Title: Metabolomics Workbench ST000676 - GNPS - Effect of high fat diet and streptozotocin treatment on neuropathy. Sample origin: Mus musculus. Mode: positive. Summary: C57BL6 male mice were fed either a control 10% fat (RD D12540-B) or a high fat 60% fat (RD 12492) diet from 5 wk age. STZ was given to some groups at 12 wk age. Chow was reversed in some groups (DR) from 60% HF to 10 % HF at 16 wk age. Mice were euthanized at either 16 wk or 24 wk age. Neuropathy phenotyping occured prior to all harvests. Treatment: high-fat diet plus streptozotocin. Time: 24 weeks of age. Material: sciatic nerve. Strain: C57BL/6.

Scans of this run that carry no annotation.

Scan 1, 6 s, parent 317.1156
59.063|0.03
98.977|0.06
196.973|0.03
214.957|0.03
256.964|0.44
257.062|0.02
274.973|0.02
282.244|0.04
282.263|0.02
298.948|0.05
300.260|0.03
300.282|0.03
317.114|1.00

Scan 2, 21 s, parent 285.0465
71.039|0.31
73.035|0.08
88.063|0.17
95.053|0.06
107.083|0.06
126.032|0.05
142.085|0.13
152.056|0.16
153.059|0.20
177.044|0.65
179.040|1.00
201.120|0.12
211.083|0.04
221.146|0.04
225.154|0.05
239.086|0.06
249.188|0.09
267.124|0.07
267.165|0.06
267.200|0.12
268.147|0.07

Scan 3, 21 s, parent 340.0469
71.039|0.11
73.035|0.05
88.064|0.11
90.061|0.07
177.042|0.35
179.040|1.00
181.036|0.32
196.068|0.05
232.044|0.08
234.041|0.06
285.047|0.09
287.043|0.19
340.048|0.08

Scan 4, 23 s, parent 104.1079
58.067|0.30
59.074|0.03
60.082|0.41
104.106|1.00

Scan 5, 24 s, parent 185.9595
109.064|0.05
126.020|0.04
185.958|1.00

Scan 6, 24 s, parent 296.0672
104.105|0.04
112.894|0.04
114.893|0.20
149.022|1.00
205.085|0.19
236.994|0.05
279.157|0.19
296.068|0.51

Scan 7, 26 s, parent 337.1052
136.938|0.10
138.938|0.37
140.936|0.09
194.906|0.02
236.915|0.23
238.912|0.27
292.881|0.02
337.104|1.00

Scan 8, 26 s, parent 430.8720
136.939|0.87
234.917|1.00
332.894|0.77
430.873|0.24

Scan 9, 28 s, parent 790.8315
136.943|0.04
218.944|0.06
234.917|0.15
316.920|0.26
332.891|0.20
398.921|0.07
414.896|0.16
496.901|0.21
512.872|0.22
594.879|0.37
605.547|1.00
610.857|0.25
692.855|0.22
790.833|0.73

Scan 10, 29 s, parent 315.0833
59.061|0.03
69.071|0.01
85.026|0.01
96.924|0.01
114.896|0.01
134.064|0.01
136.937|0.01
149.038|0.01
176.874|0.03
178.873|0.01
211.095|0.01
212.098|0.01
212.200|0.01
217.098|0.03
232.906|0.01
233.032|0.02
233.051|0.02
238.128|0.03
254.869|0.02
255.101|0.01
255.119|0.01
256.158|0.01
270.795|0.01
279.221|0.04
283.112|0.01
297.119|0.01
297.209|0.01
297.233|0.01
298.169|0.02
298.204|0.01
298.234|0.01
315.085|1.00

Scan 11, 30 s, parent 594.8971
136.939|0.08
176.873|0.06
234.923|0.08
316.918|0.22
317.118|1.00
332.895|0.06
398.928|0.08
414.891|0.12
453.169|0.17
491.115|0.24
491.131|0.08
496.904|0.14
535.061|0.06

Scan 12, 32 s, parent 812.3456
425.136|1.00
426.140|0.99

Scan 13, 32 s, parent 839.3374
425.136|0.49
453.167|1.00
839.341|0.14

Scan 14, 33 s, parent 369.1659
88.111|0.02
89.115|0.01
105.068|0.15
112.894|0.04
119.054|0.04
133.071|0.01
135.115|0.01
149.021|0.02
157.091|0.01
176.884|0.02
217.198|0.02
287.122|0.04
309.127|0.01
309.162|0.05
311.144|0.01
351.194|0.02
352.239|0.04
369.168|1.00

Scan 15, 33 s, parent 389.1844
94.072|0.01
105.069|0.30
106.073|0.20
107.075|0.06
111.041|0.02
121.062|0.06
122.067|0.02
123.072|0.02
147.065|0.01
255.127|0.02
268.119|0.02
269.129|0.05
281.113|0.02
282.098|0.02
283.107|0.02
357.140|0.03
371.181|0.03
372.310|0.05
389.185|1.00

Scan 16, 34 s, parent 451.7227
175.011|0.11
183.048|0.21
228.997|0.16
300.143|0.05
317.146|0.10
416.224|0.11
434.218|0.06
435.167|1.00

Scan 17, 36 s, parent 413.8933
88.114|0.43
107.079|0.47
119.086|1.00
294.103|0.59
397.259|0.46
397.311|0.23

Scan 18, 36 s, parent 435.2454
119.084|0.23
120.088|0.21
121.091|0.07
135.078|0.10
136.083|0.09
137.085|0.04
183.040|0.05
229.000|0.10
417.220|0.04
418.220|1.00
435.243|0.28

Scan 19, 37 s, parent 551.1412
453.167|1.00
551.139|0.18

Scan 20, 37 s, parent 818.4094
119.084|0.09
281.139|0.05
387.180|0.28
404.205|0.20
415.211|1.00
432.237|0.62
818.413|0.44

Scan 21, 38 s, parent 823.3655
409.159|0.21
437.192|1.00
823.364|0.45

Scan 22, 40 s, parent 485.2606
71.061|0.37
283.178|0.04
284.196|0.02
425.138|0.03
453.145|0.03
468.358|0.02
485.264|1.00

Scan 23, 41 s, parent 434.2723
107.085|0.05
119.086|0.69
120.089|0.46
121.092|0.12
135.080|0.28
136.083|0.20
137.086|0.08
281.139|0.04
282.142|0.10
283.145|0.14
399.208|0.05
416.213|0.09
417.217|1.00

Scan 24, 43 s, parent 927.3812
453.161|0.13
513.120|0.06
513.179|1.00
867.355|0.34
927.380|0.73

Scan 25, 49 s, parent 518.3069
103.087|0.04
119.085|0.31
135.080|0.10
281.134|0.08
297.131|0.04
415.210|1.00
501.285|0.50
518.310|0.84

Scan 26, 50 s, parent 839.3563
425.142|0.64
453.165|1.00
455.172|0.06
839.353|0.46

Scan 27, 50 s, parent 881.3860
453.166|0.18
467.181|1.00
881.386|0.28

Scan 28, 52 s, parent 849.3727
415.212|0.05
416.216|0.11
417.218|0.12
418.219|0.05
433.241|0.04
435.163|1.00
437.194|0.44
453.167|0.10
849.372|0.51

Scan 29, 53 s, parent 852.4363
437.194|1.00
438.198|1.00

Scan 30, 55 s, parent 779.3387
365.133|0.83
437.194|1.00
779.337|0.36
